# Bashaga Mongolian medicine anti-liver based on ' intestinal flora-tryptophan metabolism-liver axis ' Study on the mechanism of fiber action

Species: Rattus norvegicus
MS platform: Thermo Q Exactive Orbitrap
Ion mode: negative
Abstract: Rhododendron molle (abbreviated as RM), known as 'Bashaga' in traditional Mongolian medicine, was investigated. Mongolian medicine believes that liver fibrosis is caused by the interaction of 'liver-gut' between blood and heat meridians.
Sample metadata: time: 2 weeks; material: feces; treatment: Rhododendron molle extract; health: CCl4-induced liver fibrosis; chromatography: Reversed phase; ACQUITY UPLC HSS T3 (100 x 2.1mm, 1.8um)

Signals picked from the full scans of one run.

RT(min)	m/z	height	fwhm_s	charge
6.56	243.1963	5.8e4	37	-
6.56	247.8922	5.6e4	24	-
6.56	175.9678	4.9e4	24	-
6.56	481.2994	4.9e4	35	-
6.60	255.8220	1.9e5	43	-
6.60	242.9433	8.8e4	48	-
6.60	531.3322	8.6e4	11	-
6.60	433.2595	6.6e4	22	-
6.60	304.9145	6.5e4	48	-
6.60	215.8681	4.8e4	13	-
6.60	226.8236	4.0e4	15	-
6.60	111.0187	3.3e4	13	-
6.60	455.2413	3.0e4	19	-
6.60	146.0236	3.0e4	30	-
6.60	112.9980	2.4e4	13	-
6.63	445.2959	5.2e5	11	-
6.63	523.3095	5.2e5	13	1
6.63	623.3255	2.1e5	11	1
6.63	511.2732	1.7e5	22	-
6.63	538.3541	1.4e5	7	-
6.63	639.4472	1.3e5	41	-
6.63	417.2646	1.1e5	7	-
6.63	508.2920	8.9e4	9	-
6.63	235.9257	8.5e4	48	-
6.63	123.9008	7.9e4	39	-
6.63	419.2443	6.5e4	13	-
6.63	350.2372	6.3e4	11	-
6.63	206.9720	5.6e4	19	-
6.63	447.2756	5.6e4	19	-
6.63	585.3076	4.9e4	26	-
6.63	540.3615	4.4e4	22	-
6.63	469.2588	2.7e4	15	-
6.67	483.3116	4.4e5	9	1
6.67	433.3322	3.9e5	11	1
6.67	294.1802	2.0e5	13	-
6.67	504.3694	1.2e5	11	1
6.67	553.2844	6.4e4	13	-
6.67	549.2887	5.2e4	15	-
6.67	407.2105	5.0e4	15	-
6.67	565.3736	4.6e4	9	-
6.71	618.1739	3.3e5	13	-
6.71	621.4004	3.2e5	9	-
6.71	620.1687	2.6e5	13	1
6.71	359.2803	9.6e4	9	-
6.71	191.1069	8.7e4	48	-
6.71	637.2423	8.0e4	11	-
6.71	421.1902	7.8e4	15	-
6.71	611.2284	7.3e4	19	-
6.71	801.3754	6.2e4	11	-
6.71	367.2488	5.2e4	19	-
6.71	467.2841	4.2e4	33	-
6.71	353.2001	4.1e4	17	-
6.71	533.3477	4.0e4	19	-
6.71	519.2270	3.7e4	11	-
6.71	536.3669	3.0e4	24	-
6.74	215.1647	4.3e5	9	-
6.74	484.3021	3.8e5	11	1
6.74	475.3438	3.6e5	22	1
6.74	425.2461	1.1e5	15	-
6.74	377.2101	1.0e5	9	-
6.74	309.2071	8.1e4	11	-
6.74	193.0862	8.0e4	24	-
6.74	253.1444	7.3e4	84	-
6.74	192.9280	5.6e4	43	-
6.74	178.9150	5.5e4	39	-
6.74	225.1492	5.0e4	35	-
6.74	212.9872	4.6e4	24	-
6.78	403.2489	4.2e5	11	-
6.78	477.3588	3.4e5	15	1
6.78	533.2581	2.8e5	11	1
6.78	917.6871	2.6e5	11	1
6.78	506.2496	1.5e5	11	-
6.78	609.3096	1.2e5	9	-
6.78	405.1952	1.0e5	13	-
6.78	458.3011	9.4e4	30	-
6.78	655.2770	8.2e4	11	-
6.78	469.3156	7.9e4	17	-
6.78	146.9223	7.5e4	48	-
6.78	351.1848	7.2e4	11	-
6.78	281.1322	7.2e4	22	-
6.78	688.2390	6.9e4	9	-
6.78	307.1916	6.2e4	13	-
6.78	571.3109	6.0e4	13	-
6.78	331.1915	5.2e4	11	-
6.81	383.3280	5.0e5	9	-
6.81	501.2891	4.8e5	13	1
6.81	847.6085	4.5e5	9	1
6.81	455.2476	4.1e5	11	1
6.81	587.2900	3.0e5	15	1
6.81	266.1034	2.1e5	9	-
6.81	542.3104	2.1e5	6	-
6.81	523.3281	1.7e5	9	-
6.81	593.3073	1.7e5	13	-
6.81	467.2474	1.5e5	9	-
6.81	450.2629	1.3e5	15	-
6.81	541.2937	1.3e5	11	-
6.81	489.1944	1.3e5	13	-
6.81	557.2567	1.2e5	9	-
6.81	582.1961	9.6e4	13	-
6.81	523.2400	9.5e4	17	-
6.81	567.3897	8.8e4	35	-
6.81	583.2028	8.7e4	15	-
6.81	395.2109	7.5e4	9	-
6.81	593.2330	7.1e4	15	-
6.81	494.3203	7.1e4	24	-
6.81	419.2802	5.8e4	19	-
6.81	176.8424	5.7e4	15	-
6.81	328.0522	5.5e4	26	-
6.85	641.4631	5.6e5	26	1
6.85	603.2617	5.3e5	15	1
6.85	620.2507	5.1e5	11	1
6.85	539.2999	4.1e5	9	-
6.85	449.2914	1.9e5	15	1
6.85	337.1690	1.1e5	9	-
6.85	671.2496	9.6e4	13	-
6.85	508.3355	8.8e4	11	-
6.85	681.2025	8.5e4	9	-
6.85	601.2686	7.1e4	13	-
6.85	665.2306	5.8e4	11	-
6.85	565.3366	5.6e4	6	-
6.85	602.2527	5.1e4	11	-
6.85	479.2840	4.1e4	13	-
6.88	537.3250	2.9e5	17	-
6.88	620.1913	2.3e5	11	1
6.88	584.2132	2.1e5	15	1
6.88	508.2918	2.0e5	9	-
6.88	320.8863	1.8e5	56	-
6.88	336.8588	1.0e5	50	-
6.88	180.8987	1.0e5	45	-
6.88	529.3196	8.6e4	15	-
6.88	497.3220	7.3e4	11	-
6.88	213.8826	6.6e4	33	-
6.88	379.2491	4.6e4	11	-
6.88	154.9318	4.1e4	43	-
6.92	481.3537	2.8e5	11	1
6.92	570.1606	1.7e5	9	-
6.92	455.2805	1.4e5	9	-
6.92	572.1574	1.1e5	9	-
6.92	325.2384	8.9e4	19	-
6.92	531.2990	8.3e4	9	-
6.92	531.3309	4.0e4	15	-
6.92	332.1740	3.9e4	17	-
6.92	161.8489	3.5e4	13	-
6.92	190.0139	3.4e4	35	-
6.92	201.9054	3.3e4	15	-
6.96	441.3009	2.3e5	11	-
6.96	257.8191	1.9e5	17	-
6.96	556.3492	1.9e5	13	1
6.96	476.2782	1.7e5	7	-
6.96	621.4005	1.5e5	11	-
6.96	221.8420	1.2e5	17	-
6.96	498.2976	1.1e5	35	-
6.96	427.2849	8.2e4	11	-
6.96	299.2591	8.1e4	11	-
6.96	259.8161	7.8e4	17	-
6.96	259.9336	5.2e4	19	-
6.96	257.2121	4.1e4	11	-
6.99	209.9484	5.2e5	17	1
6.99	224.9083	3.0e5	45	-
6.99	490.3532	2.9e5	9	1
6.99	527.3040	2.9e5	13	1
6.99	207.9180	2.2e5	45	-
6.99	467.3378	2.1e5	9	-
6.99	222.8737	1.6e5	52	-
6.99	103.9189	1.4e5	45	-
6.99	213.9161	1.4e5	17	-
6.99	129.9746	1.4e5	54	-
6.99	180.9181	1.3e5	45	-
6.99	224.8265	1.3e5	17	-
6.99	205.8391	1.2e5	17	-
6.99	239.9034	1.2e5	17	-
6.99	207.8362	9.8e4	20	-
6.99	538.1880	8.1e4	9	-
6.99	243.1962	7.2e4	13	-
6.99	193.8148	7.0e4	20	-
6.99	488.3095	6.8e4	9	-
6.99	425.2577	6.5e4	13	-
6.99	549.2891	6.0e4	9	-
6.99	127.8690	5.4e4	17	-
6.99	426.2943	5.2e4	13	-
6.99	217.8650	5.0e4	15	-
6.99	561.3415	5.0e4	26	-
6.99	443.2802	4.7e4	11	-
6.99	297.8270	4.4e4	13	-
6.99	663.4448	4.4e4	11	-
6.99	421.2957	4.3e4	20	-
6.99	178.8331	4.2e4	13	-
6.99	310.8578	4.1e4	19	-
6.99	177.8439	3.8e4	17	-
6.99	521.2584	3.4e4	22	-
6.99	179.8410	3.4e4	17	-
6.99	105.9591	3.3e4	13	-
6.99	275.9060	3.2e4	19	-
6.99	466.3076	3.1e4	11	-
6.99	553.2834	3.0e4	11	-
6.99	655.4416	3.0e4	24	-
6.99	161.8415	2.8e4	26	-
7.03	245.8945	4.0e5	20	-
7.03	249.1494	2.8e5	9	-
7.03	517.3155	2.8e5	21	-
